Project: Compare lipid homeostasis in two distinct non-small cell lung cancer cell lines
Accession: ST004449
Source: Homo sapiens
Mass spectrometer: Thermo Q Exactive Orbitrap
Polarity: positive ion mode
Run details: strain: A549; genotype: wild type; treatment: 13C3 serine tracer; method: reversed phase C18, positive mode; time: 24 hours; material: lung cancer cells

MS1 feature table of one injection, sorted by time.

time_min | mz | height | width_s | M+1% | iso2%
1.43 | 401.1517 | 2.3e5 | 63 | - | -
1.43 | 399.1451 | 3.3e5 | 62 | - | -
1.47 | 282.0420 | 2.9e5 | 72 | - | -
1.51 | 242.1157 | 2.5e5 | 7 | 9 | -
1.51 | 226.1417 | 7.0e5 | 8 | 10 | -
2.61 | 233.0787 | 2.7e5 | 16 | 13 | -
2.78 | 266.1728 | 1.4e6 | 19 | 15 | 1
2.79 | 226.1802 | 1.1e6 | 19 | 13 | -
2.80 | 282.1467 | 2.6e5 | 19 | - | -
2.97 | 301.0582 | 7.6e5 | 289 | - | -
3.32 | 300.0618 | 1.5e6 | 264 | - | -
3.57 | 256.9646 | 2.0e5 | 141 | - | -
3.76 | 274.9752 | 2.0e5 | 145 | - | -
3.91 | 437.2986 | 2.9e5 | 11 | 23 | -
3.91 | 397.3061 | 4.7e5 | 10 | - | -
3.92 | 372.1626 | 2.2e5 | 59 | - | -
3.94 | 338.9677 | 2.1e5 | 162 | - | -
4.07 | 458.1996 | 3.3e5 | 39 | 22 | 6
4.09 | 353.1866 | 2.1e6 | 5 | 18 | 4
4.09 | 369.1609 | 3.0e5 | 5 | 17 | 10
4.09 | 314.1782 | 2.0e5 | 5 | 21 | -
4.11 | 399.1775 | 2.1e5 | 7 | - | -
4.13 | 377.1805 | 2.0e5 | 26 | 20 | -
4.23 | 268.1882 | 2.1e5 | 16 | - | -
4.29 | 480.2440 | 4.7e5 | 17 | 25 | -
4.29 | 463.2172 | 2.4e5 | 19 | 23 | -
4.30 | 238.1777 | 3.4e5 | 5 | 12 | -
4.32 | 261.1097 | 4.8e5 | 6 | 16 | -
4.36 | 254.2114 | 2.3e5 | 5 | - | -
4.36 | 294.2041 | 3.4e5 | 5 | 16 | -
4.41 | 549.2537 | 2.0e5 | 14 | - | -
4.43 | 566.2809 | 1.2e6 | 12 | 27 | 7
4.45 | 277.1797 | 5.1e5 | 6 | 18 | -
4.45 | 299.1613 | 3.1e5 | 6 | 22 | -
4.45 | 317.1721 | 8.4e5 | 5 | 18 | -
4.46 | 254.1725 | 4.8e5 | 5 | 17 | -
4.46 | 232.1906 | 2.1e5 | 5 | 13 | -
4.51 | 228.1956 | 2.4e6 | 12 | 14 | -
4.51 | 298.1777 | 2.4e5 | 6 | - | -
4.52 | 502.1925 | 2.7e5 | 9 | - | -
